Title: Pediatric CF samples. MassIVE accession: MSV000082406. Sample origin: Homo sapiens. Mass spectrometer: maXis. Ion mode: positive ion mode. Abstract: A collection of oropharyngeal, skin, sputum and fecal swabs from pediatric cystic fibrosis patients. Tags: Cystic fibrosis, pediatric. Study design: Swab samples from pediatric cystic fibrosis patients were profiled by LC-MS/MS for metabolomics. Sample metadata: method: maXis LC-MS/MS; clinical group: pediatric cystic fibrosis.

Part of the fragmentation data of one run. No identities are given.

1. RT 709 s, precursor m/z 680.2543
365.1358 999
337.1048 587
366.1375 224
283.2615 185
338.1098 110
367.1445 46
677.5172 41
280.2591 21

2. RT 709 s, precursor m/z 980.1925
980.1860 999
513.3863 287
557.4284 231
976.7764 162
293.1549 158
514.3963 136
212.1382 128
463.8261 116
261.1905 112
510.8285 105

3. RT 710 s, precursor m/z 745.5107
337.1044 999
743.5710 296
309.2768 280
233.1698 239
157.1228 238
621.4200 212
505.3353 208
273.1833 184
525.3561 164
117.0909 160

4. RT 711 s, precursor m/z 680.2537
365.1349 999
337.1023 461
366.1383 196
283.2631 119
338.1056 99
677.5143 42
284.2629 32
367.1388 31
227.2010 25

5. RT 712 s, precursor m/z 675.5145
365.1342 999
283.2614 613
337.1031 499
675.5161 298
673.5265 123
673.4961 105
366.1415 89
389.2301 61
393.2725 58
243.1008 54

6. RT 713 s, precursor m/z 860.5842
792.5963 999
793.5972 503
175.1337 114
409.2666 107
794.5848 102
814.5790 69
858.6733 66
663.6205 66
115.0760 65
853.5885 62

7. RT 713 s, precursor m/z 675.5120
365.1331 999
337.1035 517
283.2622 465
675.5127 194
673.5112 112
284.2666 98
389.2264 89
123.0788 48
361.2266 47
338.1032 46

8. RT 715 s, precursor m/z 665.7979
663.5518 999
365.1331 132
447.2904 106
389.2478 69
175.1342 61
325.1954 58
563.3731 53
345.2373 53
117.0900 52
233.1742 50

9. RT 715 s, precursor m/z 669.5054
385.2336 999
667.4540 636
667.7905 600
669.4958 552
666.5689 368
386.2416 274
345.2418 227
365.1402 211
283.2595 199
667.1154 196

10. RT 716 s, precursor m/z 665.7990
663.5493 999
117.0919 138
175.1328 118
325.1989 96
365.1385 96
505.3323 91
267.1619 84
233.1733 81
445.2778 68
115.0749 63

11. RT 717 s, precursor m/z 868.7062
255.2308 999
868.6938 403
866.6663 401
865.6931 209
226.9440 130
161.1329 116
256.2365 116
223.0988 115
425.3829 114
405.3635 112

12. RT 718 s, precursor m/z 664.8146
175.1321 999
233.1734 935
117.0898 786
505.3356 690
389.2450 639
365.1349 634
563.3717 634
621.4229 622
325.1961 579
447.2929 544

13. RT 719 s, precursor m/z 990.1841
987.2033 999
990.1764 987
987.7023 680
988.2106 676
233.1723 308
117.0896 239
621.4224 234
679.4494 223
157.1266 206
175.1277 194

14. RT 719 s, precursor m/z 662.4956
447.2910 999
309.2731 961
175.1330 886
233.1721 805
311.2934 599
310.2795 576
291.2129 553
563.3724 541
621.4180 446
157.1238 410

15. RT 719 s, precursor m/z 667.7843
664.5532 999
667.7867 912
665.5656 857
365.1341 623
505.3358 465
563.3749 427
389.2449 391
215.1432 389
281.1371 388
175.1314 366

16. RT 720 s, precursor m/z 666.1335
663.5522 999
664.5560 496
447.2918 422
563.3725 305
117.0905 300
505.3326 270
175.1328 252
621.4133 250
365.1363 218
233.1724 198

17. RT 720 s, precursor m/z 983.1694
980.1879 999
983.1704 725
513.3895 649
980.6871 557
175.1316 421
979.6783 407
233.1745 384
465.3415 370
981.1859 292
367.2652 240

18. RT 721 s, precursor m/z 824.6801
255.2307 999
824.6746 366
256.2412 148
822.6521 148
821.6495 122
133.0907 102
821.6138 100
337.1028 90
271.2684 88
178.1265 83

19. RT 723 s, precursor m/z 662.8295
175.1318 999
233.1735 948
563.3764 760
447.2883 716
117.0910 675
389.2488 629
505.3357 605
621.4175 599
291.2165 513
157.1216 430

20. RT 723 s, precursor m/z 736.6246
255.2295 999
283.2621 456
256.2340 237
411.3604 192
297.2856 144
454.2954 138
734.5928 138
483.8307 135
453.2974 129
125.0992 115

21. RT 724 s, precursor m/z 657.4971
309.2758 999
310.2805 154
655.5142 150
657.5038 126
311.2952 90
175.1337 82
186.1259 69
459.3752 45
233.1764 39
654.5183 39

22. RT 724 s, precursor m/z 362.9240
163.0745 999
105.0323 971
106.0360 398
164.0766 240
243.0950 227
119.0914 185
93.0718 141
158.9644 128
105.0685 125
90.9820 100

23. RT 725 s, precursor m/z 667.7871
667.7817 999
447.2917 508
621.4118 427
665.5565 373
505.3325 352
664.5540 308
563.3745 300
233.1724 289
389.2495 229
175.1336 203

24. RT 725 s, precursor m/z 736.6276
255.2305 999
283.2611 566
297.2748 354
256.2358 159
453.2919 151
298.2766 135
602.5164 121
121.1033 113
317.2082 93
204.1501 92

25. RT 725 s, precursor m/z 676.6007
365.1340 999
337.1026 381
283.2626 224
366.1412 150
338.1096 55
673.5248 49
674.5450 43
243.1000 31
284.2642 22
389.2607 21

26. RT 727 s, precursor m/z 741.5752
741.5840 999
739.6051 420
389.2426 149
241.0710 124
429.2850 109
117.0937 102
157.1207 101
381.2642 91
737.6056 91
501.3798 86

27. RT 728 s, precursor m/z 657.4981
309.2770 999
310.2824 186
655.5218 127
505.3335 74
389.2495 66
291.2158 50
343.2253 47
233.1728 46
447.2910 43
186.1285 40

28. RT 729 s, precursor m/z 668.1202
668.1224 999
447.2893 670
621.4152 494
563.3748 454
186.1224 433
233.1746 379
438.2845 377
409.2654 349
380.2458 329
389.2500 326

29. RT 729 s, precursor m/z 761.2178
233.1718 999
175.1299 758
117.0921 452
496.3282 434
157.1210 423
244.1615 419
679.4570 419
563.3691 404
759.5743 376
186.1228 340

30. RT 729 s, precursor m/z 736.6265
255.2293 999
283.2624 297
256.2340 162
297.2766 154
734.6105 90
455.3088 83
284.2701 63
733.5376 61
602.5330 56
733.5953 56

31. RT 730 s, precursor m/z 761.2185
175.1324 999
117.0891 860
505.3341 768
233.1728 739
157.1200 549
621.4110 482
273.1868 339
447.2946 324
679.4592 318
215.1450 304

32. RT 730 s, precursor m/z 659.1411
309.2773 999
310.2815 270
117.0906 216
175.1331 191
233.1743 164
311.2837 140
505.3300 102
291.2132 69
425.3078 58
115.0759 56

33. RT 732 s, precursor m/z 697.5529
697.5551 999
695.5441 369
631.4755 327
439.3102 226
415.2711 193
283.2624 181
694.6021 151
145.0972 140
411.2431 140
410.2780 110

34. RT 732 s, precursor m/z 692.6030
255.2291 999
256.2333 413
667.4471 326
667.7842 296
668.1204 225
283.2617 159
297.2745 141
435.2841 133
689.5245 132
692.5946 126

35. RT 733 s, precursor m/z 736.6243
255.2299 999
256.2325 335
283.2604 116
297.2732 102
734.6385 100
667.7848 88
285.2663 77
734.6025 77
668.4503 77
454.2947 65

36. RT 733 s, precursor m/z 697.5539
697.5552 999
695.5744 312
439.3099 85
631.4730 82
255.2298 77
233.0685 73
362.2325 57
565.4747 56
415.2738 55
192.0790 54

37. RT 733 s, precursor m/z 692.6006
255.2306 999
667.4467 292
668.1238 232
283.2621 190
297.2809 184
309.2746 157
256.2377 142
667.7752 131
689.5007 101
668.4507 90

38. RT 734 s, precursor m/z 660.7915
309.2766 999
117.0906 639
175.1321 614
447.2925 418
233.1742 408
157.1217 329
563.3729 328
505.3324 322
186.1257 281
389.2505 274

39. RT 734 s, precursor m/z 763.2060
175.1315 999
233.1747 824
117.0898 777
244.1638 540
679.4539 460
447.2914 453
302.2068 428
563.3700 365
505.3359 356
438.2873 354

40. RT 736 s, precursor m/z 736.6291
255.2316 999
283.2588 150
736.6303 140
256.2351 93
297.2727 74
602.5285 71
298.2807 62
733.5634 59
257.2351 45
152.1160 40

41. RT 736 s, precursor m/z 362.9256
105.0335 999
163.0756 655
243.0976 277
90.9762 219
164.0795 208
361.2316 159
124.0414 83
141.0875 63
254.2472 49

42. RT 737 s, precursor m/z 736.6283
255.2317 999
256.2335 201
226.9512 104
736.6185 70
298.2810 55
453.3050 54
733.5840 41
679.4559 33
451.2855 30
95.0853 30

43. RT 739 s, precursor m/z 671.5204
667.7841 999
387.2484 925
668.4547 910
668.1215 790
671.5279 728
388.2529 206
668.7916 186
669.5448 142
669.4772 120
669.1169 117

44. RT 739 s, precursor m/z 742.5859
742.5903 999
739.5889 282
309.2746 268
283.2594 257
331.2185 231
740.6018 210
226.9459 198
278.2263 185
127.0745 184
307.2642 182

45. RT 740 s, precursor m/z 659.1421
309.2781 999
175.1321 302
311.2910 298
657.5020 235
117.0906 230
447.2893 229
233.1757 226
115.0763 206
310.2796 184
505.3362 184

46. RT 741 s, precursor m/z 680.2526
365.1351 999
337.1031 555
366.1383 195
338.1097 111
367.1380 27
339.1076 22

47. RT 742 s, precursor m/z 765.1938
447.2908 999
763.5872 790
389.2474 608
621.4094 574
554.3677 569
175.1312 562
157.1198 557
737.4971 550
467.3035 496
186.1258 492

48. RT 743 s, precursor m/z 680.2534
365.1348 999
337.1043 452
366.1366 217
338.1099 89
367.1396 34
677.4402 25
561.3618 22

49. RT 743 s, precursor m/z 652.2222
337.1037 999
338.1082 211
255.2292 50
339.1092 32

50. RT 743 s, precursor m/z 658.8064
309.2759 999
233.1752 486
311.2899 454
655.5241 245
115.0769 211
656.5325 186
448.3056 181
563.3704 179
175.1345 176
310.2804 160

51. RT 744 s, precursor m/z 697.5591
697.5584 999
695.5806 156
255.2298 104
387.2520 94
256.2353 85
257.2385 67
337.1061 62
628.4481 49
311.2891 47
411.2487 43

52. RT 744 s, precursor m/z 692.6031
255.2312 999
256.2360 133
283.2636 121
309.2798 117
297.2812 95
284.2662 87
147.1051 51
299.2566 46
667.4620 41
312.2078 40

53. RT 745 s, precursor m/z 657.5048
309.2765 999
654.5356 468
311.2906 445
655.5297 428
343.2220 309
283.2615 305
329.2140 246
233.1707 212
310.2788 193
365.1282 165

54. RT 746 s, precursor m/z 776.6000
776.6041 999
255.2390 334
773.6293 148
151.1111 147
175.1332 143
166.1190 120
364.7623 111
133.1065 110
224.1808 110
412.3792 109

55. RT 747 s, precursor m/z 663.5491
663.5499 999
311.2905 640
447.2894 594
505.3307 577
233.1731 555
117.0893 534
661.4852 391
175.1306 338
621.4073 284
409.2663 270

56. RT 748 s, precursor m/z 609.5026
609.5010 999
329.2089 239
283.2662 176
355.0675 142
226.9480 142
327.1954 124
299.0582 88
151.1193 87
211.2162 87
282.3172 83

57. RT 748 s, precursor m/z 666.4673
663.5514 999
365.1318 623
664.5555 445
117.0891 379
505.3342 378
447.2936 289
175.1315 268
389.2485 208
409.2619 196
186.1227 187

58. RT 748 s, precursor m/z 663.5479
663.5488 999
505.3285 364
117.0892 358
409.2653 319
563.3743 290
496.3316 258
621.4160 257
447.2910 256
175.1314 242
438.2899 233

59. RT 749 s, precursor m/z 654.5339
337.1023 999
338.1067 447
654.5316 103
339.1104 56
343.2290 54
651.5497 51
317.1674 40
369.2368 37
652.5556 34
309.2766 31

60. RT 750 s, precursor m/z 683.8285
366.1389 999
365.1324 471
117.0927 462
233.1744 435
505.3323 430
175.1320 417
157.1215 375
115.0740 371
367.1422 315
337.1038 313

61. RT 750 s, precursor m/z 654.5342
337.1035 999
338.1065 405
654.5358 156
339.1094 89
652.5558 62
343.2213 50
183.0983 42
371.2534 41
317.1722 40
651.5293 36

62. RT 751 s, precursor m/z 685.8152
117.0910 999
447.2881 771
505.3368 770
233.1741 741
157.1216 652
621.4128 526
679.4563 501
680.4642 471
186.1247 434
563.3773 390

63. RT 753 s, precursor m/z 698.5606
698.5624 999
695.5633 333
307.2656 289
226.9467 271
696.5807 233
424.3611 197
413.3036 192
383.2210 159
696.7146 152
195.1032 148

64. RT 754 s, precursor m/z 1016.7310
1016.7328 999
175.1315 602
159.1361 473
1013.7543 450
1014.7354 327
157.1211 291
309.2251 212
1014.2583 181
621.4285 154
186.1233 149

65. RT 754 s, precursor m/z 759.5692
175.1331 999
233.1758 768
157.1214 659
737.4999 558
291.2155 432
117.0907 425
563.3767 414
447.2881 389
621.4133 362
215.1452 361

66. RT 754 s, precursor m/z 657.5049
654.5397 999
309.2777 689
317.1716 628
343.2253 521
655.5262 449
311.2921 254
657.5018 217
307.2563 169
653.5312 163
375.2280 134

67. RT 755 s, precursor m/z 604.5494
255.2309 999
365.1307 318
283.2594 310
256.2330 174
257.2332 142
261.1030 100
301.2873 78
151.1073 74
239.9906 74
352.7341 73

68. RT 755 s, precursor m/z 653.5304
337.1038 999
653.5309 347
338.1058 315
651.5573 66
167.1100 26
255.2308 22
256.2221 20

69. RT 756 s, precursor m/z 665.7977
551.3254 999
607.3840 999
663.4551 606
663.5538 542
495.2642 486
552.3327 434
608.3978 369
325.1972 243
365.1381 208
226.9466 199

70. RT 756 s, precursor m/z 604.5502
255.2302 999
256.2349 249
365.1332 205
261.1232 80
195.1304 75
602.5065 75
257.2313 74
205.0384 72
313.1346 61
278.2262 53

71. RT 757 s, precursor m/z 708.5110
365.1354 999
551.3280 680
607.3881 658
663.4526 415
495.2609 335
664.4507 275
366.1401 226
552.3383 174
705.5606 166
608.3940 136

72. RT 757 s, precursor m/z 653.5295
337.1033 999
653.5331 280
338.1085 224
651.5480 66
339.1094 39
256.2320 28

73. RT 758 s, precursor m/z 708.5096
365.1349 999
551.3293 461
607.3896 369
663.4551 344
495.2630 303
366.1393 213
608.3936 204
552.3325 201
664.4559 171
496.2673 125

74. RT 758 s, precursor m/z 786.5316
124.0856 999
307.2590 200
764.5375 145
783.6060 136
445.2300 97
125.0934 88
764.1891 78
159.1565 71
157.1026 70
782.6154 63

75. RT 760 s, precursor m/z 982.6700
982.6677 999
979.6906 787
980.1968 685
980.6881 642
513.3905 240
249.1077 209
514.3934 206
320.1724 168
558.4244 157
485.8484 147

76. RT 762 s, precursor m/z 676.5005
365.1346 999
337.1039 344
663.4565 228
366.1382 135
607.3935 96
551.3316 56
233.1762 52
175.1348 50
338.1086 41
117.0899 36

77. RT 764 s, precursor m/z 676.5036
365.1346 999
337.1038 471
366.1397 116
663.4570 70
607.3838 64
673.5410 47
175.1289 46
447.2888 45
117.0942 37
551.3312 35

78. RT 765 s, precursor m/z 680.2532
365.1346 999
337.1025 416
366.1401 200
447.2913 146
551.3277 143
117.0914 125
505.3344 125
338.1081 116
175.1326 113
563.3762 90

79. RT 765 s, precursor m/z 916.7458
309.2780 999
310.2823 273
916.7441 111
848.6630 99
117.0933 67
914.6947 65
365.1321 65
226.9523 62
571.4760 59
913.7157 57

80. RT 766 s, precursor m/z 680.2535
365.1356 999
337.1030 420
366.1390 202
117.0923 161
175.1327 148
505.3350 148
447.2938 143
563.3752 133
495.2624 131
233.1739 121

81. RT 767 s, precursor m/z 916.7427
309.2761 999
916.7523 300
310.2799 83
913.7028 77
157.0989 72
912.6783 57
359.7433 56
283.2028 56
354.3146 54
525.4024 54

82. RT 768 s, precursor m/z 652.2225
337.1039 999
338.1083 207
255.2340 40
295.1931 26

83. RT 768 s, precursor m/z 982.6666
982.6657 999
980.6960 983
980.1863 936
979.6923 841
513.3947 412
514.3993 265
557.4180 260
689.5259 112
192.1563 109
253.1291 109

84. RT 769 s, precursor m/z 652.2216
337.1031 999
338.1055 217
255.2297 40
339.1123 37
295.1916 29

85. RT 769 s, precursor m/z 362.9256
105.0342 999
163.0743 437
106.0370 162
90.9779 83
164.0719 72
146.0682 63
119.0877 54

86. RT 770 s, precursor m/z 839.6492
839.6510 999
311.2942 584
226.9539 219
836.6203 165
298.9816 156
764.8674 155
301.2046 147
505.3268 147
836.6760 134
835.6060 127

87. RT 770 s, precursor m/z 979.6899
979.6884 999
557.4191 323
513.3946 210
514.3937 207
173.1210 169
488.8221 147
425.3411 128
362.2431 123
508.3528 123
601.4517 123

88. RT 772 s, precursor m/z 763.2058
175.1317 999
117.0909 826
679.4560 720
186.1227 714
233.1747 672
389.2475 665
505.3354 612
447.2957 546
467.3044 494
244.1651 434

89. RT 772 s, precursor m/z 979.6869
979.6849 999
513.3986 357
557.4233 293
975.7732 199
514.3908 167
977.7833 165
485.8379 144
415.2315 112
299.7213 106
165.0914 101

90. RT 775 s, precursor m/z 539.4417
227.1396 999
539.4448 173
228.1457 162
158.9653 109
314.1100 92
335.2898 80
90.9780 70
185.0150 63
237.1319 63
340.1108 60

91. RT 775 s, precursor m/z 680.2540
365.1342 999
337.1027 407
366.1382 259
338.1076 111
447.2881 102
175.1312 99
505.3365 96
621.4195 90
563.3762 76
233.1729 75

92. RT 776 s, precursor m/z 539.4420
227.1392 999
539.4413 309
228.1532 183
158.9648 167
90.9786 128
106.0810 82
276.0005 75
104.0139 71
133.9870 70
226.9481 70

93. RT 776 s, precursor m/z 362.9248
105.0345 999
163.0774 275
164.0766 158
106.0352 139
243.0935 89
149.0322 88
163.0506 71
251.1116 67
105.0674 66
148.1235 66

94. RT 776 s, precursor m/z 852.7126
283.2617 999
337.1049 615
849.6907 402
539.4417 374
852.7105 369
284.2686 272
850.6718 243
849.6512 228
540.4404 164
309.2744 119

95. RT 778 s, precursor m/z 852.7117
283.2626 999
852.7031 347
337.1006 316
849.7070 307
850.6937 208
540.4567 196
284.2642 189
850.6373 178
539.4426 155
781.6002 142

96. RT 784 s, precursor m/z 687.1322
687.1354 999
505.3366 483
438.2835 320
447.2883 287
679.4600 275
685.5413 261
389.2517 259
233.1758 220
186.1237 209
621.4200 201

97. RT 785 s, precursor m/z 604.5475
255.2320 999
365.1362 401
337.1054 119
105.0724 91
209.0768 87
261.1068 76
270.2626 74
367.1423 68
256.2303 66
90.9691 62

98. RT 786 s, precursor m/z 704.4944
365.1345 999
366.1352 142
447.2907 128
233.1739 122
117.0921 121
226.9536 86
505.3335 81
621.4166 78
175.1334 77
389.2510 75

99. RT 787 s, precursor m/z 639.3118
337.1045 999
325.1980 908
353.2423 234
283.2610 217
637.5225 213
326.1922 200
327.2273 145
636.5224 122
301.0144 94
255.2333 92

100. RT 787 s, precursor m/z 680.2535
365.1347 999
337.1041 426
366.1385 220
338.1082 81
367.1418 29
